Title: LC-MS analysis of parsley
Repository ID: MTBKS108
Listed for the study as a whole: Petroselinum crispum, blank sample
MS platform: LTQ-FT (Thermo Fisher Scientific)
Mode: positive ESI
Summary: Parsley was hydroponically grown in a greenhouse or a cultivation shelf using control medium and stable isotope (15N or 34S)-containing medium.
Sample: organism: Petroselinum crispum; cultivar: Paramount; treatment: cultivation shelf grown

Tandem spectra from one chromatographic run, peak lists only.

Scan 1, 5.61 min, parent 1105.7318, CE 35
1105.755 : 1000

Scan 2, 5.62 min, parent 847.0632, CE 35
615.185 : 520 | 719.785 : 405 | 768.808 : 1000 | 778.250 : 155 | 790.964 : 189 | 797.498 : 329
821.667 : 190

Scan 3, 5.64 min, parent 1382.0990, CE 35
1067.071 : 1000 | 1356.840 : 883

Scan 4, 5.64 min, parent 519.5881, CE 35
240.246 : 172 | 331.111 : 107 | 374.952 : 62 | 400.700 : 130 | 429.238 : 127 | 432.912 : 66
439.998 : 119 | 464.169 : 71 | 472.889 : 99 | 474.241 : 181 | 488.917 : 164 | 494.840 : 80
497.824 : 134 | 499.866 : 258 | 501.105 : 1000 | 503.191 : 462 | 510.505 : 169 | 511.109 : 372

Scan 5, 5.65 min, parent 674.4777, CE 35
537.885 : 449 | 550.870 : 134 | 603.734 : 275 | 622.749 : 453 | 628.211 : 193 | 629.049 : 459
636.139 : 331 | 651.975 : 272 | 653.248 : 670 | 655.536 : 111 | 656.436 : 1000 | 657.149 : 183

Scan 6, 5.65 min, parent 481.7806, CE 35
193.050 : 537 | 264.179 : 624 | 345.325 : 440 | 347.903 : 364 | 352.100 : 460 | 369.303 : 436
407.999 : 538 | 427.479 : 434 | 435.233 : 893 | 438.059 : 391 | 438.958 : 525 | 445.348 : 734
451.800 : 828 | 453.800 : 535 | 455.290 : 430 | 462.960 : 1000 | 463.849 : 932 | 467.675 : 666

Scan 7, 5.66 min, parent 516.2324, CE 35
308.007 : 332 | 310.025 : 114 | 342.142 : 205 | 343.164 : 78 | 416.242 : 206 | 418.270 : 63
427.172 : 130 | 435.181 : 152 | 454.318 : 226 | 455.673 : 544 | 465.004 : 498 | 474.754 : 1000
475.908 : 198 | 492.697 : 291 | 495.501 : 460 | 499.875 : 70 | 507.452 : 188

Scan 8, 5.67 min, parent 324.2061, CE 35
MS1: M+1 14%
212.090 : 30 | 268.151 : 1000

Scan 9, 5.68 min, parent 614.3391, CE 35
224.055 : 111 | 326.930 : 91 | 357.306 : 153 | 437.213 : 751 | 502.083 : 72 | 535.281 : 97
567.675 : 359 | 572.504 : 654 | 582.072 : 402 | 584.448 : 365 | 593.014 : 608 | 594.070 : 452
595.087 : 142 | 596.501 : 1000 | 597.510 : 483 | 599.804 : 579 | 601.911 : 401

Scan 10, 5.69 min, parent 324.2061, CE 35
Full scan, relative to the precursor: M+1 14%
212.126 : 37 | 213.087 : 28 | 268.178 : 741 | 269.203 : 1000 | 307.026 : 43

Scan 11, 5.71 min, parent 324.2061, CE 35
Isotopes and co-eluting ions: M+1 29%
212.060 : 27 | 268.159 : 1000

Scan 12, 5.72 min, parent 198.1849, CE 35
68.987 : 236 | 72.075 : 94 | 78.991 : 131 | 81.057 : 257 | 82.963 : 583 | 86.038 : 100
92.980 : 184 | 95.046 : 253 | 97.039 : 410 | 99.977 : 156 | 107.010 : 327 | 111.071 : 208
114.000 : 183 | 121.019 : 241 | 125.064 : 91 | 128.127 : 114 | 156.813 : 1000 | 180.114 : 300
